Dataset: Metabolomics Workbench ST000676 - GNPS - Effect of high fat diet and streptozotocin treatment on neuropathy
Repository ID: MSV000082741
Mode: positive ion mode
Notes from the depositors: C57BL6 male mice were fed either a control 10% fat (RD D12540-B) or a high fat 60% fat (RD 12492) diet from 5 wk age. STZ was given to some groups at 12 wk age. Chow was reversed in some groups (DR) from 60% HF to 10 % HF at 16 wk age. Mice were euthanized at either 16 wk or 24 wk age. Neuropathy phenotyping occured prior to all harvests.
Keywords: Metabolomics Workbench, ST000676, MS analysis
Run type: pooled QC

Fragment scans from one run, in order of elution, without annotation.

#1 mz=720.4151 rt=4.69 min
100.113,7
184.072,1
509.191,1
605.547,10
621.311,5
660.251,1
720.414,100

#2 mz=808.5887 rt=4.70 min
184.073,3
271.204,2
307.241,1
325.250,2
335.234,4
353.248,22
371.257,28
389.268,22
533.317,1
548.493,1
611.509,2
621.294,1
623.489,2
623.519,2
629.510,9
643.296,2
644.291,5
773.554,33
791.265,4
791.304,2
791.568,4
808.584,100

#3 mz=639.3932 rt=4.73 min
223.051,5
224.055,3
271.206,6
272.209,6
279.114,7
280.118,6
335.177,9
336.181,11
453.122,8
454.126,10
509.184,17
510.187,23
565.247,13
566.249,33
620.334,3
621.309,13
622.312,100
623.357,3
623.753,4
623.949,5
624.140,3
624.324,3

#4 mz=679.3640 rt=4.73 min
59.064,23
335.174,1
453.123,1
509.185,3
565.249,3
621.310,13
677.200,3
679.361,100

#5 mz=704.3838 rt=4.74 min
223.063,31
266.999,17
281.051,31
283.049,19
297.080,20
341.018,37
342.019,21
343.016,41
355.070,76
356.071,48
357.068,95
371.102,77
372.101,47
373.100,100
429.089,42
430.087,34
431.086,90
445.121,43
446.119,36
447.119,90
644.291,39
669.174,57

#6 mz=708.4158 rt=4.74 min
88.113,50
621.312,2
706.155,5
708.412,100

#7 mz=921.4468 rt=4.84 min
301.140,16
643.291,100
921.444,81

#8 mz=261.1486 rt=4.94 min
98.976,100
99.976,20
140.000,23
140.008,16
140.964,8
141.004,53
158.996,17
159.025,13
159.041,13
159.996,40
200.018,9
226.138,10
226.190,20
243.120,5
244.205,10

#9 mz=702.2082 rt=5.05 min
184.074,19
207.030,3
223.065,6
265.254,4
266.992,2
281.053,9
297.082,8
339.290,3
341.017,12
355.069,29
371.102,40
419.252,4
429.090,19
445.118,13
445.136,4
519.128,4
642.320,6
643.296,14
644.304,9
667.208,2
685.218,3
702.216,100

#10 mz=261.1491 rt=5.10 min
54.988,5
59.062,2
98.976,100
99.980,34
123.089,10
140.006,37
140.999,7
141.010,4
158.995,4
159.033,20
160.000,12
160.041,24
201.074,13
244.123,5

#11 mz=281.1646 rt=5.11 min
93.035,1
121.028,3
122.033,3
123.035,3
149.024,55
150.027,71
151.029,100
205.085,4
206.089,8
207.092,19
239.153,1
281.167,27

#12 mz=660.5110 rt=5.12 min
124.998,2
184.074,100
270.321,5
281.248,2
313.260,2
519.421,2
519.452,5
643.343,2
643.398,2
643.442,10
643.549,8
660.511,92

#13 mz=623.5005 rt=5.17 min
119.084,1
225.052,1
233.072,1
239.235,1
313.279,1
327.084,1
359.102,1
437.125,1
493.216,2
494.199,3
503.325,1
510.172,1
510.199,1
511.183,1
511.218,1
550.252,1
567.248,4
605.491,1
605.550,2
606.323,11
606.429,4
623.500,100

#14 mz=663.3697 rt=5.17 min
59.062,10
150.031,1
184.065,1
384.397,2
400.988,1
401.982,1
413.266,2
478.061,2
489.081,2
495.267,2
548.481,2
552.071,2
556.101,2
556.276,2
607.384,2
663.371,100

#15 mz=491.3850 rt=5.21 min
59.064,23
83.086,1
100.110,3
101.066,1
101.076,1
101.102,1
101.111,3
269.129,2
417.361,3
431.237,1
473.433,1
491.390,100

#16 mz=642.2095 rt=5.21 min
223.065,3
237.077,12
266.995,3
281.052,8
281.067,4
301.151,3
341.030,10
355.072,54
371.099,24
371.114,12
371.132,3
387.189,6
429.092,17
445.113,20
577.117,7
593.158,32
593.197,9
625.313,4
625.369,7
625.431,10
625.451,6
642.211,100

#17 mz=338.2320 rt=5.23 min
59.064,94
60.064,13
60.083,14
69.073,5
83.088,2
88.110,5
93.066,5
101.059,2
107.089,2
135.115,4
149.018,3
198.186,2
202.051,4
254.256,2
256.253,3
279.100,6
279.153,3
279.219,3
280.096,6
293.212,5
321.317,17
338.227,100

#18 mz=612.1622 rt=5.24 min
207.032,11
223.063,26
265.020,2
267.000,5
281.052,100
297.082,67
299.061,11
355.070,78
371.102,5
373.080,8
595.135,29
612.164,79

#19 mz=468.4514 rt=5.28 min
55.061,3
59.064,18
88.111,11
89.061,6
133.087,5
149.139,6
177.116,8
180.175,3
229.218,3
283.177,35
380.403,8
381.227,3
433.370,5
433.403,28
450.419,4
451.361,13
451.390,11
451.414,25
451.437,5
451.461,5
468.453,100

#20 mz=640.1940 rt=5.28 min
224.053,1
272.216,1
280.109,1
281.117,3
336.179,2
337.175,2
454.107,3
455.138,2
510.188,4
511.153,1
511.193,12
511.211,2
566.253,4
567.237,9
567.265,7
571.375,2
622.296,9
622.315,4
622.338,3
623.316,100
623.413,5
640.194,62

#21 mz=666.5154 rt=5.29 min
104.109,1
184.075,5
509.182,2
565.247,2
590.456,4
608.466,100
621.319,21
649.339,3
666.519,26

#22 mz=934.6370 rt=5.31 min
415.162,2
415.181,1
471.243,5
527.295,5
563.235,4
581.223,3
619.299,4
630.457,2
637.296,4
639.424,1
675.341,3
693.364,9
731.393,4
731.423,3
749.412,13
749.460,2
787.460,1
805.483,3
805.502,4
874.468,2
899.571,2
934.634,100

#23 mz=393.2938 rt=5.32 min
57.072,3
71.086,4
72.090,2
109.105,1
113.129,5
114.136,5
115.091,1
121.032,1
149.023,76
150.026,83
151.027,49
167.034,8
168.038,12
169.037,9
263.157,4
279.154,2
280.162,14
281.162,6
281.182,2
286.893,2
375.362,2
393.293,100

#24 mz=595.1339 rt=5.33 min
59.061,5
177.089,5
177.096,24
178.091,8
215.145,3
223.063,24
249.217,10
281.041,8
281.054,51
297.083,10
299.087,31
317.111,100
355.071,19
355.085,11
363.180,15
416.340,12
444.302,44
444.331,8
578.390,44
595.128,25

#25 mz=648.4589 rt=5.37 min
104.109,1
119.087,12
133.067,6
159.112,2
475.424,1
497.354,7
550.491,1
589.339,2
589.361,6
613.427,6
613.443,2
631.438,100

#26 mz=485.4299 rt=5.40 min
59.063,34
256.249,2
256.266,2
301.126,1
450.418,12
468.398,6
485.428,100

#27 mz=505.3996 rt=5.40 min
59.064,35
149.031,6
459.379,3
505.400,100

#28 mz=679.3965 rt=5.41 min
59.063,9
184.073,100
185.076,18
621.347,6
677.346,4

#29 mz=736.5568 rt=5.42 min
184.073,14
282.280,1
283.284,2
595.470,13
678.504,100
719.552,2

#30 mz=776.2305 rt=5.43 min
147.065,1
149.044,1
207.031,2
221.086,1
223.063,8
267.000,6
281.051,21
297.082,9
341.018,16
355.070,45
371.102,53
389.111,4
415.036,3
429.088,28
445.121,32
503.107,21
519.138,7
593.155,1
725.167,2
741.195,25
773.753,1
776.231,100

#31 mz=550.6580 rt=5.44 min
59.065,13
89.061,4
103.085,2
133.086,7
239.145,9
318.124,5
490.259,10
532.395,2
533.465,4
550.658,100

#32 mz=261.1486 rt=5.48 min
62.983,6
98.975,100
99.980,40
139.999,27
158.996,15
160.007,22
160.030,30
163.140,20
201.053,22
219.058,23
244.115,22

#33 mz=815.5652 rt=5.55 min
184.074,7
185.081,1
219.173,13
233.186,3
233.200,2
599.493,1
609.289,1
626.521,4
630.536,1
630.566,1
632.533,1
661.608,1
728.498,2
742.459,1
756.506,2
757.531,1
797.555,1
797.621,2
797.650,1
798.524,1
798.567,2
815.568,100

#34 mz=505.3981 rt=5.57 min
59.062,27
149.024,2
445.397,1
505.402,100

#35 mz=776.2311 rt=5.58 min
207.033,1
221.080,1
223.065,3
266.996,4
281.049,8
297.086,4
315.092,1
341.020,7
355.072,20
371.102,24
389.099,1
415.047,2
429.088,12
445.119,16
503.107,7
519.124,1
519.141,2
591.530,1
593.474,1
741.190,10
741.224,1
776.230,100

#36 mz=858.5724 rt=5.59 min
74.098,2
184.074,1
208.002,3
219.180,1
427.256,2
534.983,2
573.299,1
601.504,1
651.534,2
673.510,6
673.543,4
673.579,1
685.045,1
761.608,1
771.481,1
771.503,1
798.504,1
800.491,2
800.536,1
800.581,2
841.160,1
858.575,100

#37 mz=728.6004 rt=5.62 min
184.073,100
219.174,31
264.269,16
313.278,4
339.290,4
530.529,8
545.459,4
548.542,28
566.552,5
599.505,34
669.444,5
710.591,78
711.495,7
726.208,4

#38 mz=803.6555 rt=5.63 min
203.143,3
204.146,2
219.174,100
220.178,89
221.180,35
413.265,2
618.346,1
674.405,2
729.467,2
730.470,9
785.530,2
786.533,51
800.990,3

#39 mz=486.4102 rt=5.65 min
57.072,6
59.064,5
71.089,6
85.103,6
88.115,2
99.116,3
101.024,5
113.134,3
127.150,5
133.067,8
141.161,4
155.183,7
169.197,7
183.209,2
197.226,6
199.095,12
253.288,37
319.300,3
353.306,30
451.422,5
451.462,3
469.388,100

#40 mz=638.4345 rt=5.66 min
88.114,9
215.145,1
223.051,2
229.100,1
271.206,3
279.110,3
335.180,5
353.186,3
354.195,2
397.059,1
431.172,1
432.176,3
453.123,5
509.186,19
565.250,15
621.310,100
638.429,53

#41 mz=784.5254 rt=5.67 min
184.074,2
203.144,1
219.174,88
599.502,16
616.342,1
643.475,2
725.476,3
728.468,3
741.449,2
784.534,100

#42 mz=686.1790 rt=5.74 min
149.023,6
167.035,1
205.087,2
207.033,2
223.063,6
267.001,7
279.160,7
281.051,12
297.086,5
299.062,1
341.018,6
355.070,59
371.100,59
373.078,2
391.284,19
429.089,10
445.121,5
447.101,1
545.454,2
669.161,1
669.460,2
686.184,100

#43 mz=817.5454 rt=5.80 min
179.106,6
184.073,9
219.174,31
235.169,2
364.187,1
470.235,2
526.291,2
576.272,2
619.588,2
627.536,1
628.538,10
632.338,4
637.590,3
655.602,1
688.395,7
730.540,6
737.603,1
744.458,10
759.568,11
799.648,10
800.535,5
817.546,100

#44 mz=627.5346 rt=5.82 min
119.085,1
133.101,1
203.179,2
267.268,1
269.225,1
341.305,20
395.313,1
420.383,2
497.413,12
609.465,6
625.539,1
627.533,100

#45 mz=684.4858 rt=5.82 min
59.062,1
119.086,15
341.014,3
355.074,1
399.302,2
399.324,3
427.306,1
429.081,1
515.376,1
533.373,4
543.465,2
543.487,2
547.384,4
569.437,2
585.489,2
643.272,1
643.295,1
665.360,1
667.457,100
667.604,1
684.484,76

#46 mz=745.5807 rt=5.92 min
184.072,12
308.297,2
601.518,8
602.522,100
728.534,16
745.574,87

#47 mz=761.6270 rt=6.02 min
184.074,87
185.077,11
575.504,5
576.506,41
577.518,3
604.536,8
620.531,16
703.573,100
759.159,3

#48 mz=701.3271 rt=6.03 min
184.074,47
264.266,30
265.274,21
363.259,3
388.273,3
503.503,7
503.524,3
520.503,10
520.530,5
521.515,38
538.506,5
539.523,8
560.483,8
575.505,10
603.532,13
603.565,4
643.289,5
643.321,3
660.293,10
682.540,11
682.573,3
683.568,100

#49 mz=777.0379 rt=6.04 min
184.072,10
339.290,1
341.302,1
352.282,1
577.527,2
578.513,1
591.533,100
592.536,37
627.535,7
635.506,2
636.509,1
703.577,2
725.564,1
733.516,2
763.445,3
777.026,24

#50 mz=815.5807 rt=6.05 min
184.073,4
341.303,1
342.308,2
343.312,1
603.537,2
604.537,1
627.532,1
628.537,12
629.545,18
630.551,100
674.521,10
757.554,3

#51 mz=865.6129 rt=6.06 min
339.291,1
679.565,11
680.568,100
807.573,5

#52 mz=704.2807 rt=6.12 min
124.999,2
184.073,100
185.076,15
282.279,3
686.560,3

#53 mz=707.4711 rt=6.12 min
86.098,3
125.000,6
184.073,100
185.076,46
469.312,1
497.340,2
524.473,2
578.521,9
705.287,12

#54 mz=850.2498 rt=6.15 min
147.066,2
207.032,3
221.084,4
223.064,9
266.999,10
281.051,23
297.083,9
341.018,22
355.070,78
371.101,72
389.112,3
415.037,4
429.088,38
445.120,48
463.134,3
503.107,16
519.137,11
577.125,9
593.158,3
799.181,2
815.213,40
850.248,100

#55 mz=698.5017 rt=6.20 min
119.086,11
309.240,2
311.256,19
339.288,4
360.230,1
388.260,10
390.273,1
413.324,2
434.262,1
462.292,1
547.399,4
557.492,10
561.377,2
663.445,1
681.365,1
681.470,75
696.285,1
698.505,100

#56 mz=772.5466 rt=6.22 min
184.073,1
265.252,1
290.282,1
336.290,7
339.289,42
385.274,16
388.260,8
419.256,1
434.265,4
506.289,2
508.285,2
587.539,4
629.542,2
631.507,5
754.532,2
770.075,1
772.540,100

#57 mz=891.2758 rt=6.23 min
59.065,2
184.075,2
606.549,3
613.553,31
614.559,53
631.548,2
631.572,4
705.578,37
706.584,100
752.033,3
791.643,2
792.623,2
792.662,5
793.658,3
806.552,3
809.649,1
832.586,2
833.582,5
873.549,4
873.589,6
874.589,24
891.277,33

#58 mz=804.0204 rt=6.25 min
184.073,41
413.271,4
603.543,11
604.548,24
605.556,4
605.594,9
618.550,100
619.563,14
621.494,24
623.603,17
628.548,4
641.647,10
688.671,12
689.629,6
732.535,7
745.476,26
782.542,15
782.576,4
783.553,5
783.572,11
785.616,7
801.977,5

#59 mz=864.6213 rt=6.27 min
184.073,9
679.563,20
766.644,2
806.567,100

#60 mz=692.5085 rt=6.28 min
184.073,1
414.273,1
549.487,12
550.489,18
551.494,100
577.521,17
692.512,83
